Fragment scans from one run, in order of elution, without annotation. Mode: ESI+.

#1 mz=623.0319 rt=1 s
strong (>30%): 477.9854 540.0035 623.0322
medium (5-30%): 331.9422 351.9500 393.9638 413.9694 415.9669 455.9830 475.9892 541.0045 558.0149
weak (<5%): 269.9224 289.9300 457.9804 478.9853

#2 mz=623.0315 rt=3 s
strong (>30%): 477.9848 540.0033 623.0312
medium (5-30%): 331.9435 351.9492 393.9632 413.9712 415.9681 455.9830 475.9893 541.0037 558.0142
weak (<5%): 289.9305 373.9544 457.9801 559.0159

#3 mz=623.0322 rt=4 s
strong (>30%): 477.9845 540.0032 623.0320
medium (5-30%): 331.9440 351.9511 393.9638 413.9695 415.9666 455.9822 457.9785 475.9893 541.0070 558.0153
weak (<5%): 289.9305

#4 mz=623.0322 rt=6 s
strong (>30%): 477.9850 540.0042 623.0323
medium (5-30%): 289.9321 331.9434 351.9520 393.9640 413.9697 415.9646 455.9836 475.9919 541.0062 558.0157
weak (<5%): 353.9454 478.9843

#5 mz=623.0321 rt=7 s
strong (>30%): 540.0036 623.0313
medium (5-30%): 331.9414 353.9466 393.9634 413.9711 415.9673 455.9822 475.9891 477.9868 541.0061 558.0145
weak (<5%): 289.9330 351.9527 395.9637 457.9774

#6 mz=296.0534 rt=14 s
strong (>30%): 104.0797
medium (5-30%): 86.0666 236.1327 236.9744 296.0529
weak (<5%): 105.0839 142.9955

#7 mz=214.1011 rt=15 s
strong (>30%): 111.0285 118.0603 122.0456 137.0707 152.0956
medium (5-30%): 82.0220 83.0309 93.0157 97.0110 100.0484 102.0634 103.0366 108.0426 136.0623 138.0729 170.1088
weak (<5%): 81.0125 87.0379 112.0330 116.0429 123.0485 153.0954

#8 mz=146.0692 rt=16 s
strong (>30%): 86.0302 87.0150
medium (5-30%): 69.0006 84.0144 87.0334 111.0288 128.0569 146.0686
weak (<5%): 83.0303 130.0257

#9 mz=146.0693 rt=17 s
strong (>30%): 86.0310 87.0153
medium (5-30%): 84.0144 111.0284 146.0698
weak (<5%): 72.0472 104.0436 128.0591

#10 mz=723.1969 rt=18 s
strong (>30%): 381.0707
medium (5-30%): 382.0745 383.0707

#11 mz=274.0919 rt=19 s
strong (>30%): 187.0173
medium (5-30%): 70.0340 84.0152 112.0602 116.0448 130.0720 142.9959 146.0680 158.0708 175.0991 188.0217 189.0177 274.0928
weak (<5%): 72.0493 84.0516 102.0278 130.0248 142.0726 161.0080 176.1029 214.1424 215.0171 255.1331 257.1469

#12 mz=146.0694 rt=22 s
strong (>30%): 86.0308 87.0149
medium (5-30%): 69.0018 70.0342 83.0300 84.0148 84.0511 87.0332 111.0290 119.0343 146.0707
weak (<5%): 77.0075 82.0236 86.0669 88.0195 92.0214 103.0275 120.0541 128.0576 130.0252

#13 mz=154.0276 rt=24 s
strong (>30%): 80.0194 109.0017 136.0151
medium (5-30%): 108.0179 110.0064 118.0031 135.0056
weak (<5%): 79.0112 81.0036 94.9964 119.0065 137.0180 152.0377

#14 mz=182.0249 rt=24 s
strong (>30%): 108.0177 109.0017 136.0156
medium (5-30%): 80.0194 118.0033 137.0186

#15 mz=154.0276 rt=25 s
strong (>30%): 80.0193 109.0020 118.0032 136.0151
medium (5-30%): 108.0177 110.0067 135.0062 152.0339
weak (<5%): 78.0033 79.0110 81.0029 90.0063 107.0089 137.0183

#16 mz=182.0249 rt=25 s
strong (>30%): 108.0177 109.0017 136.0155
medium (5-30%): 80.0191 118.0031 137.0186
weak (<5%): 84.0511 100.0472 150.0326

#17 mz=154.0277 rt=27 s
strong (>30%): 80.0196 109.0018 118.0032
medium (5-30%): 78.0036 81.0046 93.0296 108.0181 108.0543 110.0073 135.0059 136.0154 152.0353
weak (<5%): 62.9889 77.0068 81.0207 82.0094 84.0506 90.0047 91.0247 94.9955 95.0322 96.0179 105.0172 107.0092 119.0082 123.0699 136.0581 137.0152 152.0845

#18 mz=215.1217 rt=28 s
strong (>30%): 70.0338 72.0496 116.0448 136.0152
medium (5-30%): 86.0667 100.0479 108.0179 109.0020 137.0713
weak (<5%): 82.0229 83.0311 93.0153 110.0438 111.0303 117.0478 118.0034 118.0615 122.0460 132.0771 137.0183 152.0963 154.0656 168.0467 215.1199

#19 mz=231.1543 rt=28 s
strong (>30%): 86.0672 100.0482
medium (5-30%): 69.0384 70.0333 72.0498 74.0294 84.0518 84.9994 87.0708 112.0489 116.0449 132.0778 142.0637 211.1277 229.1369
weak (<5%): 84.0145 94.0360 110.0453 118.0601 140.0832 158.0954 160.0170 166.1015 173.0628 193.1161

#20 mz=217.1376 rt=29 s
strong (>30%): 70.0333 72.0495 116.0448
medium (5-30%): 73.0528 86.0672 100.0483 117.0487 132.0772 201.0483
weak (<5%): 71.0369 84.0508 86.0309 101.0527 114.0290 118.0607 124.0517 131.0546 172.0793 173.1072 174.0714

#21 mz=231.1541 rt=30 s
strong (>30%): 72.0494 86.0670 116.0447
medium (5-30%): 69.0374 70.0331 74.0290 84.0145 84.0511 84.9987 87.0703 100.0484 112.0494 132.0777 211.1267
weak (<5%): 95.0568 114.0299 118.0608 129.0771 130.0592 140.0818 142.0628 158.0951 166.1016 173.0616 187.0317 193.1161 229.1322

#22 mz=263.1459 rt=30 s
strong (>30%): 70.0335 86.0306 114.0290 116.0447 120.0555 131.0570
medium (5-30%): 69.0383 73.0329 84.0149 85.0466 86.0670 97.0368 100.0480 103.0267 130.0255 130.0614 132.0412 132.0777 149.0699 166.0655 197.1098 200.1092
weak (<5%): 68.0172 71.0369 79.0237 87.0352 96.0155 102.0276 115.0334 115.0481 117.0483 121.0591 131.0281 146.0386 159.0687 188.0517

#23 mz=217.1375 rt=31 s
strong (>30%): 70.0335 72.0497 86.0668 116.0446
medium (5-30%): 86.0303 100.0480 117.0472 118.0598 132.0781 137.0192 201.0477
weak (<5%): 60.0123 73.0537 84.0498 95.0327 98.0316 109.0375 110.0442 112.0141 114.0276 124.0503 131.0534 153.0318 158.0967 171.0723 172.0839 173.0111 173.0479 173.1083 174.0670

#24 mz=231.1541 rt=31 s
strong (>30%): 72.0494 86.0669 116.0447
medium (5-30%): 70.0332 74.0289 84.0508 84.9987 100.0480 132.0782
weak (<5%): 69.0389 73.0550 84.0153 87.0708 110.0440 112.0485 117.0454 124.0873 129.0773 140.0850 144.0779 158.0970 229.1311

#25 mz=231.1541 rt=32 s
strong (>30%): 72.0497 86.0670 116.0445
medium (5-30%): 70.0337 74.0288 84.0515 84.9989 100.0476 132.0775 140.0843
weak (<5%): 69.0378 73.0535 86.0008 87.0710 110.0447 113.0809 117.0477 142.1014 158.0959 169.1129

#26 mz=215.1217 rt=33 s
strong (>30%): 72.0495 116.0446 136.0158
medium (5-30%): 70.0335 100.0472 108.0182 109.0021 118.0033 137.0187 174.0600
weak (<5%): 80.0193 86.0676 110.0412 117.0474 118.0602 122.0454 124.0512 137.0726 141.0318 146.0607 152.0945 154.0262 168.0462

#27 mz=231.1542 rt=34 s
strong (>30%): 72.0496 86.0674 116.0450
medium (5-30%): 69.0383 70.0337 74.0295 84.9991 100.0479 132.0780
weak (<5%): 84.0504 87.0688 98.0326 109.9966 110.0453 117.0493 140.0839 144.0779 173.0614 229.1311

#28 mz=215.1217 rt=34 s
strong (>30%): 70.0338 72.0492 116.0446 136.0155
medium (5-30%): 80.0198 86.0680 108.0170 109.0015 117.0480 118.0045 137.0200 137.0699 168.0462
weak (<5%): 82.0219 84.0517 100.0489 102.0630 110.0445 111.0294 118.0569 122.0461 124.0504 136.9991 144.0577 146.0612 150.0340 151.0164 154.0279 174.0581 201.0491

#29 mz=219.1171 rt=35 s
strong (>30%): 86.0673 120.0558 132.0773 201.0474
medium (5-30%): 60.0120 103.0279 105.0429 108.0398 128.0829 130.0410 132.0202 158.0380 173.1070
weak (<5%): 70.0335 72.0501 86.0297 91.0254 93.0409 110.0447 122.0315 122.0707 124.0505 125.0531 126.0656 140.0818 145.0537 155.0951 156.0570 156.0767 157.0541 158.0944 171.0736 173.0168 175.0997 185.0640 186.0701

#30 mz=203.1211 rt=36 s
strong (>30%): 86.0672 118.0398 132.0567 143.0498 144.0577 146.0373
medium (5-30%): 91.0260 115.0283 117.0324 130.0408 132.0772 137.0191 142.0421 155.0383 159.0702 170.0395 188.0509
weak (<5%): 72.0491 100.0479 116.0356 119.0412 136.0163 147.0416 158.0945 160.0556

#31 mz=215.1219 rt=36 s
strong (>30%): 116.0451 136.0157
medium (5-30%): 70.0337 72.0496 86.0671 100.0494 108.0178 109.0015 118.0029 137.0187
weak (<5%): 73.0540 80.0203 84.0514 88.0093 111.0297 118.0605 137.0706 146.0614 154.0287 168.0458 174.0588 201.0467

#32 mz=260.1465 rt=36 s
strong (>30%): 84.0148 86.0672 132.0780 197.1101 242.1354
medium (5-30%): 83.0307 84.0513 102.0275 124.9750 129.0420 130.0259 142.0997 144.0574 152.0846 196.1263
weak (<5%): 69.0384 70.0329 85.0009 85.0177 86.0299 87.0709 101.0441 104.0812 112.0130 116.0437 128.0472 129.0775 130.0606 141.0415 146.0389 159.0699 169.1132 171.0427 184.0540 198.1111 243.1272

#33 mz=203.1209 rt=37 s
strong (>30%): 86.0672 118.0394 132.0565 143.0494 144.0575 146.0374
medium (5-30%): 91.0254 115.0280 117.0321 130.0408 132.0750 137.0189 142.0416 155.0383 159.0700 170.0395 188.0517
weak (<5%): 72.0504 103.0276 110.0060 116.0257 119.0418 131.0476 136.0151 147.0412 160.0572

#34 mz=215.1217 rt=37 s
strong (>30%): 116.0451 136.0158
medium (5-30%): 70.0336 72.0498 108.0170 109.0011 118.0029 137.0178 137.0731 154.0268 168.0441
weak (<5%): 80.0197 82.0238 84.0511 86.0668 96.0516 100.0481 110.0444 118.0605 122.0478 146.0615 152.0972 171.0739 174.0588

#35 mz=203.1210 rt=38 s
strong (>30%): 118.0396 143.0496 144.0578 146.0371
medium (5-30%): 86.0668 91.0251 115.0282 117.0326 130.0409 132.0566 132.0777 137.0191 142.0413 159.0693 170.0393 188.0512
weak (<5%): 72.0491 103.0277 109.0210 110.0043 116.0311 119.0432 136.0144 147.0393 155.0389 158.0607 158.0940 160.0559

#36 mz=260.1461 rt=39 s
strong (>30%): 84.0147 86.0669 132.0772 197.1102 242.1347
medium (5-30%): 83.0310 101.0436 102.0278 124.9752 129.0404 130.0254 196.1261 243.1184
weak (<5%): 84.0515 84.9983 85.0182 87.0697 104.0806 110.0454 112.0124 115.0128 120.0560 129.0779 133.0801 141.0434 144.0600 146.0366 152.0852 158.0717 159.0688 169.1137 171.0416 184.0546 188.0510 198.1145 200.1107

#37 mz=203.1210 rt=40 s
strong (>30%): 118.0396 143.0497 144.0578 146.0373
medium (5-30%): 86.0668 91.0252 115.0281 117.0321 130.0412 132.0563 132.0768 137.0197 142.0420 155.0376 159.0698 170.0396 188.0514
weak (<5%): 72.0499 116.0314 119.0416 147.0399

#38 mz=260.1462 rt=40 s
strong (>30%): 84.0148 86.0668 132.0775 197.1100
medium (5-30%): 83.0308 102.0270 112.0139 129.0411 130.0267 196.1260 242.1351
weak (<5%): 84.0512 85.0180 87.0711 101.0430 104.0790 124.9755 129.0765 133.0820 141.0422 142.0273 144.0450 146.0385 147.0526 152.0850 159.0696 171.0427 184.0534 188.0515 198.1108 243.1187

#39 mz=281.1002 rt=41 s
strong (>30%): 84.0148 106.0378 233.0765
medium (5-30%): 77.0076 79.0239 80.0191 91.0258 103.0264 105.0172 107.0220 107.0415 108.0542 109.0373 113.0800 120.0559 124.0512 130.0250 141.0795 144.0579 152.0477 162.0339 169.1129 172.0554 175.0655 200.0527 215.1210 218.0632 222.1103 234.0809 279.0836
weak (<5%): 81.0405 84.0507 110.0443 146.0741 174.0710 264.0715

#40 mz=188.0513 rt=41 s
strong (>30%): 115.0286 118.0393 143.0498 144.0566 146.0376
medium (5-30%): 86.0674 91.0250 117.0329 119.0426 142.0420 155.0381 170.0388
weak (<5%): 84.0509 116.0325 127.0290 128.0253 132.0771 144.0240 145.0600 147.0388 161.0605

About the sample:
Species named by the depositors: Several mushrooms species
MS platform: impact HD
Extract: methanol
Setting: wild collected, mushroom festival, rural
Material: mushroom fruiting body tissue
Study: Mount Pisgah Mushrooms 2019 Samples
